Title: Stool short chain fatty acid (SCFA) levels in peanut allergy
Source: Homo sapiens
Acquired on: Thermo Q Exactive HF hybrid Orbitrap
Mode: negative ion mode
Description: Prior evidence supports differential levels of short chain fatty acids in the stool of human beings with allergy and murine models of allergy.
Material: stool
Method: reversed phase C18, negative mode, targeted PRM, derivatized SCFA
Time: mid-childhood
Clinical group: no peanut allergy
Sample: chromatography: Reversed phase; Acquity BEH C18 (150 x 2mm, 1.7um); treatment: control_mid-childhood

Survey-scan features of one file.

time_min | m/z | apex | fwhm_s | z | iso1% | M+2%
4.02 | 171.102 | 9.1e3 | 2 | - | - | -
4.02 | 157.086 | 8.3e3 | 1 | - | - | -
4.03 | 198.113 | 1.4e4 | 13 | - | - | -
4.03 | 206.057 | 1.3e4 | 2 | - | - | -
4.03 | 196.069 | 1.2e4 | 6 | - | - | -
4.03 | 248.078 | 1.1e4 | 5 | - | - | -
4.03 | 161.045 | 1.1e4 | 6 | - | - | -
4.03 | 203.103 | 7.8e3 | 2 | - | - | -
4.04 | 320.891 | 2.0e4 | 7 | - | - | -
4.04 | 334.864 | 1.7e4 | 2 | - | - | -
4.04 | 159.886 | 1.2e4 | 4 | - | - | -
4.04 | 233.936 | 1.2e4 | 10 | - | - | -
4.04 | 177.040 | 8.3e3 | 3 | - | - | -
4.05 | 474.835 | 2.0e4 | 4 | - | - | -
4.05 | 236.887 | 1.8e4 | 5 | - | - | -
4.05 | 348.812 | 1.7e4 | 4 | - | - | -
4.05 | 218.963 | 1.4e4 | 12 | - | - | -
4.05 | 426.829 | 1.3e4 | 2 | - | - | -
4.06 | 219.950 | 1.8e4 | 3 | - | - | -
4.06 | 312.860 | 1.8e4 | 3 | - | - | -
4.06 | 453.822 | 1.7e4 | 5 | - | - | -
4.06 | 353.856 | 1.6e4 | 2 | - | - | -
4.06 | 161.913 | 1.6e4 | 6 | - | - | -
4.06 | 314.874 | 1.5e4 | 5 | - | - | -
4.06 | 223.848 | 1.5e4 | 4 | - | - | -
4.06 | 153.868 | 1.4e4 | 4 | - | - | -
4.06 | 389.830 | 1.4e4 | 9 | - | - | -
4.06 | 279.861 | 1.2e4 | 3 | - | - | -
4.06 | 327.844 | 1.2e4 | 3 | - | - | -
4.07 | 164.895 | 1.9e4 | 13 | - | - | -
4.07 | 334.843 | 1.8e4 | 4 | - | - | -
4.07 | 174.863 | 1.6e4 | 3 | - | - | -
4.07 | 337.863 | 1.6e4 | 6 | - | - | -
4.07 | 268.869 | 1.5e4 | 7 | - | - | -
4.07 | 455.822 | 1.5e4 | 7 | - | - | -
4.07 | 344.852 | 1.4e4 | 5 | - | - | -
4.07 | 325.868 | 1.4e4 | 8 | - | - | -
4.07 | 177.940 | 1.4e4 | 11 | - | - | -
4.07 | 447.815 | 1.3e4 | 7 | - | - | -
4.07 | 209.929 | 1.0e4 | 3 | - | - | -
4.08 | 208.825 | 2.0e4 | 4 | - | - | -
4.08 | 199.805 | 2.0e4 | 30 | - | - | -
4.08 | 157.862 | 1.9e4 | 14 | - | - | -
4.08 | 312.865 | 1.7e4 | 4 | - | - | -
4.08 | 204.937 | 1.6e4 | 12 | - | - | -
4.08 | 210.916 | 1.6e4 | 5 | - | - | -
4.08 | 383.858 | 1.5e4 | 6 | - | - | -
4.08 | 186.892 | 1.5e4 | 6 | - | - | -
4.08 | 374.847 | 1.4e4 | 8 | - | - | -
4.08 | 325.907 | 1.4e4 | 9 | - | - | -
4.08 | 159.859 | 1.2e4 | 12 | - | - | -
4.08 | 465.825 | 1.2e4 | 5 | - | - | -
4.08 | 325.896 | 1.1e4 | 8 | - | - | -
4.08 | 266.883 | 1.0e4 | 7 | - | - | -
4.09 | 367.815 | 1.7e4 | 9 | - | - | -
4.09 | 351.844 | 1.7e4 | 11 | - | - | -
4.09 | 301.824 | 1.6e4 | 10 | - | - | -
4.09 | 219.931 | 1.6e4 | 43 | - | - | -
4.09 | 200.890 | 1.5e4 | 10 | - | - | -
4.09 | 237.908 | 1.3e4 | 20 | - | - | -
4.09 | 484.835 | 1.3e4 | 4 | - | - | -
4.09 | 463.769 | 1.2e4 | 9 | - | - | -
4.09 | 213.873 | 1.1e4 | 16 | - | - | -
4.09 | 451.845 | 1.1e4 | 3 | - | - | -
4.09 | 314.861 | 1.0e4 | 3 | - | - | -
4.10 | 457.787 | 1.6e4 | 5 | - | - | -
4.10 | 271.925 | 1.6e4 | 6 | - | - | -
4.10 | 451.809 | 1.5e4 | 8 | - | - | -
4.10 | 306.910 | 1.1e4 | 4 | - | - | -
4.10 | 469.782 | 1.1e4 | 10 | - | - | -
4.10 | 187.888 | 1.9e4 | 23 | - | - | -
4.10 | 363.876 | 1.9e4 | 10 | - | - | -
4.10 | 195.907 | 1.4e4 | 11 | - | - | -
4.10 | 345.854 | 1.3e4 | 3 | - | - | -
4.10 | 313.850 | 1.7e4 | 6 | - | - | -
4.10 | 161.925 | 1.2e4 | 14 | - | - | -
4.10 | 382.839 | 1.2e4 | 17 | - | - | -
4.10 | 255.918 | 1.1e4 | 4 | - | - | -
4.10 | 181.931 | 1.1e4 | 16 | - | - | -
4.10 | 303.821 | 9.0e3 | 3 | - | - | -
4.11 | 266.873 | 1.9e4 | 10 | - | - | -
4.11 | 315.864 | 1.8e4 | 21 | - | - | -
4.11 | 359.840 | 1.7e4 | 6 | - | - | -
4.11 | 200.880 | 1.6e4 | 10 | - | - | -
4.11 | 323.901 | 1.5e4 | 13 | - | - | -
4.11 | 441.787 | 1.4e4 | 11 | - | - | -
4.11 | 211.908 | 1.1e4 | 13 | - | - | -
4.11 | 231.871 | 1.1e4 | 22 | - | - | -
4.11 | 384.837 | 1.1e4 | 5 | - | - | -
4.11 | 186.934 | 9.6e3 | 2 | - | - | -
4.11 | 353.857 | 1.9e4 | 10 | - | - | -
4.11 | 324.882 | 1.9e4 | 18 | - | - | -
4.11 | 358.811 | 1.7e4 | 14 | - | - | -
4.11 | 333.839 | 1.7e4 | 19 | - | - | -
4.11 | 183.913 | 1.7e4 | 22 | - | - | -
4.11 | 263.890 | 1.6e4 | 15 | - | - | -
4.12 | 283.947 | 1.7e4 | 31 | - | - | -
4.12 | 255.822 | 1.7e4 | 14 | - | - | -
4.12 | 283.930 | 1.4e4 | 15 | - | - | -
4.12 | 447.827 | 1.4e4 | 12 | - | - | -
4.12 | 237.925 | 1.3e4 | 14 | - | - | -
4.12 | 337.889 | 1.8e4 | 24 | - | - | -
4.12 | 277.907 | 1.8e4 | 10 | - | - | -
4.12 | 316.849 | 1.5e4 | 11 | - | - | -
4.12 | 247.885 | 1.0e4 | 3 | - | - | -
4.12 | 350.876 | 9.5e3 | 8 | - | - | -
4.12 | 163.039 | 8.6e3 | 3 | - | - | -
4.13 | 153.932 | 2.0e4 | 29 | - | - | -
4.13 | 299.991 | 1.8e4 | 5 | - | - | -
4.13 | 398.887 | 1.5e4 | 17 | - | - | -
4.13 | 483.798 | 1.4e4 | 5 | - | - | -
4.13 | 426.807 | 1.1e4 | 13 | - | - | -
4.13 | 326.847 | 9.0e3 | 2 | - | - | -
4.13 | 274.859 | 1.9e4 | 10 | - | - | -
4.13 | 325.862 | 1.8e4 | 30 | - | - | -
4.13 | 346.802 | 1.4e4 | 19 | - | - | -
4.13 | 322.864 | 1.4e4 | 9 | - | - | -
4.13 | 351.901 | 1.4e4 | 16 | - | - | -
4.13 | 169.907 | 1.3e4 | 6 | - | - | -
4.13 | 354.858 | 1.3e4 | 11 | - | - | -
4.13 | 332.932 | 1.3e4 | 18 | - | - | -
4.13 | 342.843 | 1.3e4 | 6 | - | - | -
4.13 | 354.836 | 1.2e4 | 14 | - | - | -
4.13 | 314.830 | 1.1e4 | 5 | - | - | -
4.13 | 280.899 | 1.0e4 | 1 | - | - | -
4.13 | 240.903 | 1.0e4 | 33 | - | - | -
4.13 | 172.929 | 1.0e4 | 18 | - | - | -
4.13 | 155.931 | 1.0e4 | 5 | - | - | -
4.13 | 425.846 | 9.9e3 | 2 | - | - | -
4.13 | 190.949 | 8.7e3 | 7 | - | - | -
4.14 | 171.019 | 1.6e4 | 4 | - | - | -
4.14 | 369.844 | 1.2e4 | 15 | - | - | -
4.14 | 203.844 | 1.1e4 | 29 | - | - | -
4.14 | 329.908 | 9.4e3 | 2 | - | - | -
4.14 | 228.963 | 8.4e3 | 2 | - | - | -
4.14 | 257.819 | 1.7e4 | 38 | - | - | -
4.14 | 311.069 | 1.6e4 | 8 | - | - | -
4.14 | 492.806 | 1.4e4 | 18 | - | - | -
4.14 | 254.880 | 1.3e4 | 9 | - | - | -
4.14 | 321.912 | 1.2e4 | 22 | - | - | -
4.14 | 287.913 | 1.0e4 | 16 | - | - | -
4.14 | 159.102 | 9.7e3 | 4 | - | - | -
4.14 | 179.841 | 7.6e3 | 7 | - | - | -
4.15 | 286.913 | 1.6e4 | 26 | - | - | -
4.15 | 236.912 | 1.3e4 | 9 | - | - | -
4.15 | 377.858 | 1.1e4 | 36 | - | - | -
4.15 | 482.812 | 1.0e4 | 2 | - | - | -
4.15 | 335.897 | 8.6e3 | 2 | - | - | -
4.15 | 186.888 | 1.2e4 | 16 | - | - | -
4.15 | 327.097 | 1.1e4 | 14 | - | - | -
4.15 | 437.849 | 1.1e4 | 21 | - | - | -
4.15 | 314.874 | 8.2e3 | 2 | - | - | -
4.16 | 372.904 | 1.2e4 | 15 | - | - | -
4.16 | 398.842 | 1.1e4 | 10 | - | - | -
4.16 | 387.876 | 1.1e4 | 22 | - | - | -
4.16 | 261.914 | 9.7e3 | 7 | - | - | -
4.16 | 332.897 | 9.4e3 | 2 | - | - | -
4.16 | 421.844 | 1.0e4 | 23 | - | - | -
4.16 | 222.906 | 9.9e3 | 5 | - | - | -
4.17 | 295.882 | 1.6e4 | 17 | - | - | -
4.17 | 276.922 | 1.4e4 | 14 | - | - | -
4.17 | 233.999 | 1.3e4 | 4 | - | - | -
4.17 | 345.864 | 1.2e4 | 18 | - | - | -
4.17 | 177.844 | 1.0e4 | 8 | - | - | -
4.17 | 199.939 | 1.0e4 | 3 | - | - | -
4.17 | 213.897 | 7.3e3 | 2 | - | - | -
4.17 | 393.850 | 9.0e3 | 5 | - | - | -
4.18 | 170.833 | 1.0e4 | 8 | - | - | -
4.18 | 319.888 | 1.0e4 | 29 | - | - | -
4.18 | 276.987 | 8.4e3 | 5 | - | - | -
4.18 | 329.937 | 7.6e3 | 3 | - | - | -
4.18 | 223.902 | 1.9e4 | 12 | - | - | -
4.18 | 291.989 | 8.0e3 | 2 | - | - | -
4.18 | 267.848 | 1.6e4 | 19 | - | - | -
4.18 | 464.879 | 1.1e4 | 21 | - | - | -
4.18 | 186.933 | 9.3e3 | 5 | - | - | -
4.18 | 226.898 | 8.5e3 | 8 | - | - | -
4.18 | 289.886 | 8.1e3 | 2 | - | - | -
4.19 | 297.901 | 2.0e4 | 25 | - | - | -
4.19 | 273.924 | 1.9e4 | 25 | - | - | -
4.19 | 188.907 | 1.8e4 | 61 | - | - | -
4.19 | 411.894 | 1.5e4 | 21 | - | - | -
4.19 | 344.822 | 1.4e4 | 17 | - | - | -
4.19 | 359.853 | 1.4e4 | 21 | - | - | -
4.19 | 365.889 | 1.2e4 | 10 | - | - | -
4.19 | 201.932 | 1.1e4 | 25 | - | - | -
4.19 | 196.976 | 9.1e3 | 7 | - | - | -
4.19 | 343.894 | 8.8e3 | 25 | - | - | -
4.19 | 239.897 | 8.8e3 | 2 | - | - | -
4.19 | 230.914 | 8.8e3 | 2 | - | - | -
4.19 | 305.918 | 1.3e4 | 35 | - | - | -
4.20 | 194.937 | 1.1e4 | 35 | - | - | -
4.20 | 179.892 | 8.8e3 | 2 | - | - | -
4.20 | 234.912 | 1.7e4 | 99 | - | - | -
4.20 | 427.859 | 1.2e4 | 16 | - | - | -
4.21 | 291.875 | 1.8e4 | 26 | - | - | -
4.21 | 277.821 | 1.4e4 | 21 | - | - | -
4.21 | 237.897 | 1.4e4 | 3 | - | - | -
4.21 | 243.926 | 9.7e3 | 22 | - | - | -
4.21 | 155.045 | 8.4e3 | 10 | - | - | -
4.21 | 327.860 | 8.1e3 | 2 | - | - | -
4.21 | 176.884 | 7.2e3 | 4 | - | - | -
4.21 | 299.851 | 7.1e3 | 4 | - | - | -
4.21 | 259.910 | 6.8e3 | 3 | - | - | -
4.21 | 175.941 | 6.7e3 | 3 | - | - | -
4.21 | 202.918 | 5.9e3 | 2 | - | - | -
4.22 | 319.984 | 1.5e4 | 31 | - | - | -
4.22 | 388.892 | 1.3e4 | 11 | - | - | -
4.22 | 417.925 | 1.1e4 | 31 | - | - | -
4.22 | 370.887 | 1.1e4 | 20 | - | - | -
4.22 | 155.931 | 7.6e3 | 4 | - | - | -
4.22 | 169.907 | 6.7e3 | 2 | - | - | -
4.23 | 231.854 | 1.3e4 | 22 | - | - | -
4.23 | 429.860 | 1.2e4 | 33 | - | - | -
4.23 | 400.910 | 9.7e3 | 5 | - | - | -
4.23 | 176.951 | 9.7e3 | 21 | - | - | -
4.23 | 261.084 | 7.1e3 | 2 | - | - | -
4.23 | 180.930 | 6.8e3 | 2 | - | - | -
4.23 | 181.897 | 7.6e3 | 2 | - | - | -
4.24 | 369.861 | 1.2e4 | 24 | - | - | -
4.24 | 171.027 | 9.8e3 | 66 | - | - | -
4.25 | 411.855 | 1.1e4 | 36 | - | - | -
4.25 | 325.896 | 1.1e4 | 5 | - | - | -
4.25 | 314.830 | 7.2e3 | 4 | - | - | -
4.26 | 353.857 | 1.6e4 | 5 | - | - | -
4.26 | 377.867 | 1.5e4 | 31 | - | - | -
4.26 | 283.954 | 9.1e3 | 11 | - | - | -
4.26 | 239.887 | 6.8e3 | 3 | - | - | -
4.26 | 245.853 | 1.1e4 | 21 | - | - | -
4.26 | 247.885 | 1.0e4 | 12 | - | - | -
4.26 | 237.897 | 9.9e3 | 18 | - | - | -
4.26 | 341.906 | 9.4e3 | 33 | - | - | -
4.26 | 359.154 | 7.9e3 | 7 | - | - | -
4.26 | 350.876 | 7.3e3 | 4 | - | - | -
4.27 | 369.906 | 1.6e4 | 21 | - | - | -
4.27 | 405.877 | 9.7e3 | 18 | - | - | -
4.27 | 171.831 | 9.2e3 | 6 | - | - | -
4.27 | 303.932 | 7.2e3 | 8 | - | - | -
4.27 | 317.945 | 6.8e3 | 4 | - | - | -
4.27 | 296.864 | 6.0e3 | 2 | - | - | -
4.27 | 298.940 | 1.4e4 | 17 | - | - | -
4.27 | 259.910 | 7.7e3 | 8 | - | - | -
4.28 | 191.931 | 1.0e4 | 7 | - | - | -
4.28 | 228.960 | 8.8e3 | 27 | - | - | -
4.28 | 379.821 | 8.0e3 | 2 | - | - | -
4.28 | 414.790 | 8.0e3 | 8 | - | - | -
4.28 | 169.907 | 7.3e3 | 6 | - | - | -
4.28 | 327.860 | 7.1e3 | 7 | - | - | -
4.28 | 482.812 | 7.9e3 | 7 | - | - | -
4.28 | 295.905 | 6.5e3 | 4 | - | - | -
4.29 | 200.919 | 1.1e4 | 19 | - | - | -
4.29 | 393.850 | 8.6e3 | 29 | - | - | -
4.29 | 258.039 | 8.2e3 | 4 | - | - | -
4.29 | 383.852 | 8.0e3 | 1 | - | - | -
4.29 | 329.937 | 7.5e3 | 4 | - | - | -
4.29 | 433.837 | 6.9e3 | 1 | - | - | -
4.29 | 239.897 | 6.6e3 | 3 | - | - | -
4.29 | 437.831 | 6.5e3 | 3 | - | - | -
4.29 | 216.919 | 1.4e4 | 31 | - | - | -
4.29 | 291.989 | 7.0e3 | 6 | - | - | -
4.29 | 463.769 | 6.4e3 | 2 | - | - | -
4.29 | 385.868 | 6.3e3 | 7 | - | - | -
4.29 | 314.874 | 6.1e3 | 3 | - | - | -
4.30 | 223.902 | 1.6e4 | 5 | - | - | -
4.30 | 354.896 | 9.2e3 | 32 | - | - | -
4.30 | 255.882 | 6.9e3 | 3 | - | - | -
4.30 | 363.870 | 1.3e4 | 35 | - | - | -
4.30 | 406.258 | 8.8e3 | 2 | - | - | -
4.30 | 171.102 | 7.8e3 | 8 | - | - | -
4.30 | 389.892 | 7.5e3 | 5 | - | - | -
4.31 | 259.014 | 7.9e3 | 2 | - | - | -
4.31 | 240.871 | 7.1e3 | 7 | - | - | -
4.31 | 231.885 | 6.6e3 | 2 | - | - | -
4.31 | 163.039 | 6.4e3 | 2 | - | - | -
4.31 | 301.934 | 1.8e4 | 39 | - | - | -
4.31 | 353.856 | 1.4e4 | 4 | - | - | -
4.31 | 176.884 | 5.7e3 | 2 | - | - | -
4.31 | 433.871 | 1.9e4 | 53 | - | - | -
4.31 | 174.914 | 8.2e3 | 9 | - | - | -
4.31 | 207.986 | 7.0e3 | 2 | - | - | -
4.31 | 155.931 | 7.0e3 | 28 | - | - | -
4.31 | 287.850 | 7.0e3 | 2 | - | - | -
4.31 | 242.887 | 6.0e3 | 2 | - | - | -
4.32 | 235.992 | 1.1e4 | 3 | - | - | -
4.32 | 177.844 | 6.6e3 | 2 | - | - | -
4.33 | 191.931 | 8.0e3 | 7 | - | - | -
4.33 | 264.914 | 5.9e3 | 2 | - | - | -
4.33 | 181.897 | 5.5e3 | 4 | - | - | -
4.34 | 216.013 | 7.8e3 | 2 | - | - | -
4.34 | 336.891 | 7.8e3 | 16 | - | - | -
4.34 | 266.882 | 5.8e3 | 2 | - | - | -
4.34 | 386.863 | 5.7e3 | 3 | - | - | -
4.34 | 173.118 | 7.4e3 | 3 | - | - | -
4.34 | 176.922 | 6.6e3 | 10 | - | - | -
4.34 | 333.930 | 6.3e3 | 7 | - | - | -
4.35 | 166.943 | 8.8e3 | 60 | - | - | -
4.35 | 181.016 | 6.7e3 | 1 | - | - | -
4.35 | 172.982 | 6.5e3 | 6 | - | - | -
4.35 | 223.918 | 6.0e3 | 5 | - | - | -
4.35 | 372.905 | 1.0e4 | 2 | - | - | -
4.35 | 299.851 | 6.7e3 | 3 | - | - | -
4.35 | 430.863 | 6.4e3 | 3 | - | - | -
4.35 | 156.924 | 1.3e4 | 53 | - | - | -
4.35 | 194.946 | 8.2e3 | 32 | - | - | -
4.35 | 359.862 | 7.2e3 | 5 | - | - | -
4.35 | 177.940 | 6.6e3 | 3 | - | - | -
4.35 | 299.841 | 6.5e3 | 14 | - | - | -
4.36 | 196.946 | 1.7e4 | 47 | - | - | -
4.36 | 218.982 | 1.4e4 | 85 | - | - | -
4.36 | 185.043 | 1.2e4 | 43 | - | - | -
4.36 | 156.915 | 1.1e4 | 37 | - | - | -
4.36 | 171.831 | 8.7e3 | 3 | - | - | -
4.36 | 401.886 | 8.7e3 | 34 | - | - | -
4.36 | 255.918 | 7.2e3 | 11 | - | - | -
4.36 | 320.887 | 8.8e3 | 10 | - | - | -
4.36 | 222.983 | 6.6e3 | 3 | - | - | -
4.36 | 379.821 | 6.6e3 | 2 | - | - | -
4.36 | 317.952 | 5.3e3 | 2 | - | - | -
4.37 | 334.912 | 1.8e4 | 101 | - | - | -
4.37 | 316.906 | 1.0e4 | 39 | - | - | -
4.37 | 231.885 | 6.4e3 | 4 | - | - | -
4.37 | 353.856 | 1.5e4 | 9 | - | - | -
4.37 | 175.968 | 7.6e3 | 2 | - | - | -
4.37 | 395.962 | 7.6e3 | 7 | - | - | -
4.37 | 255.951 | 6.6e3 | 4 | - | - | -
4.37 | 281.914 | 6.2e3 | 2 | - | - | -
4.38 | 247.850 | 7.9e3 | 29 | - | - | -
4.38 | 222.906 | 7.4e3 | 9 | - | - | -
4.38 | 163.039 | 6.2e3 | 12 | - | - | -
4.38 | 237.107 | 6.2e3 | 3 | - | - | -
4.38 | 194.988 | 5.5e3 | 2 | - | - | -
4.38 | 426.807 | 8.7e3 | 14 | - | - | -
4.38 | 236.878 | 7.1e3 | 3 | - | - | -
4.38 | 174.001 | 6.5e3 | 2 | - | - | -
4.39 | 333.899 | 1.9e4 | 69 | - | - | -
4.39 | 222.916 | 1.3e4 | 15 | - | - | -
4.39 | 372.904 | 1.1e4 | 3 | - | - | -
4.39 | 228.903 | 7.3e3 | 6 | - | - | -
4.39 | 291.989 | 6.8e3 | 5 | - | - | -
4.39 | 272.079 | 6.6e3 | 2 | - | - | -
4.39 | 150.946 | 5.3e3 | 3 | - | - | -
4.39 | 183.027 | 1.2e4 | 34 | - | - | -
4.39 | 322.864 | 9.0e3 | 11 | - | - | -
4.39 | 164.046 | 7.7e3 | 3 | - | - | -
4.39 | 369.922 | 7.4e3 | 12 | - | - | -
4.39 | 172.936 | 6.7e3 | 74 | - | - | -
4.39 | 383.852 | 5.7e3 | 3 | - | - | -
4.40 | 195.927 | 7.5e3 | 6 | - | - | -
4.40 | 216.909 | 6.6e3 | 4 | - | - | -
4.40 | 239.897 | 6.0e3 | 4 | - | - | -
4.40 | 159.964 | 5.6e3 | 4 | - | - | -
4.40 | 169.050 | 5.5e3 | 4 | - | - | -
4.40 | 162.982 | 6.7e3 | 5 | - | - | -
4.40 | 415.867 | 5.5e3 | 2 | - | - | -
4.41 | 300.919 | 7.7e3 | 4 | - | - | -
4.41 | 327.097 | 7.0e3 | 4 | - | - | -
4.41 | 182.921 | 5.1e3 | 2 | - | - | -
4.41 | 223.902 | 1.8e4 | 35 | - | - | -
4.41 | 181.947 | 1.5e4 | 19 | - | - | -
4.41 | 218.963 | 8.0e3 | 39 | - | - | -
4.41 | 259.014 | 7.5e3 | 31 | - | - | -
4.41 | 227.913 | 6.5e3 | 2 | - | - | -
4.41 | 489.871 | 6.3e3 | 4 | - | - | -
4.41 | 161.925 | 6.2e3 | 5 | - | - | -
4.42 | 389.892 | 7.2e3 | 22 | - | - | -
4.42 | 186.113 | 7.2e3 | 24 | - | - | -
4.42 | 191.931 | 6.5e3 | 4 | - | - | -
4.42 | 386.863 | 5.2e3 | 3 | - | - | -
4.42 | 226.901 | 9.5e3 | 19 | - | - | -
4.42 | 320.891 | 7.4e3 | 8 | - | - | -
4.43 | 191.107 | 6.2e3 | 3 | - | - | -
4.43 | 259.856 | 5.6e3 | 4 | - | - | -
4.43 | 287.913 | 9.8e3 | 4 | - | - | -
4.43 | 303.932 | 8.7e3 | 31 | - | - | -
4.43 | 171.831 | 8.5e3 | 5 | - | - | -
4.43 | 173.118 | 7.0e3 | 8 | - | - | -
4.43 | 292.987 | 6.9e3 | 2 | - | - | -
4.43 | 174.996 | 6.5e3 | 3 | - | - | -
4.43 | 209.929 | 6.4e3 | 2 | - | - | -
4.43 | 160.841 | 6.0e3 | 2 | - | - | -
4.44 | 363.876 | 7.2e3 | 7 | - | - | -
4.44 | 194.927 | 6.2e3 | 3 | - | - | -
4.44 | 177.940 | 6.5e3 | 4 | - | - | -
4.44 | 317.945 | 5.4e3 | 2 | - | - | -
4.45 | 244.960 | 5.3e3 | 2 | - | - | -
4.45 | 277.907 | 7.8e3 | 21 | - | - | -
4.45 | 226.070 | 5.8e3 | 1 | - | - | -
4.45 | 323.869 | 5.4e3 | 5 | - | - | -
4.45 | 329.937 | 5.4e3 | 3 | - | - | -
4.45 | 150.915 | 4.7e3 | 1 | - | - | -
4.46 | 171.019 | 1.0e4 | 6 | - | - | -
4.46 | 201.906 | 7.0e3 | 7 | - | - | -
4.46 | 159.981 | 6.9e3 | 14 | - | - | -
4.46 | 322.914 | 5.5e3 | 3 | - | - | -
4.47 | 191.930 | 8.6e3 | 5 | - | - | -
4.47 | 230.914 | 5.3e3 | 2 | - | - | -
4.47 | 258.039 | 7.1e3 | 12 | - | - | -
4.47 | 172.982 | 6.9e3 | 18 | - | - | -
4.47 | 158.014 | 6.1e3 | 2 | - | - | -
4.47 | 327.860 | 5.8e3 | 6 | - | - | -
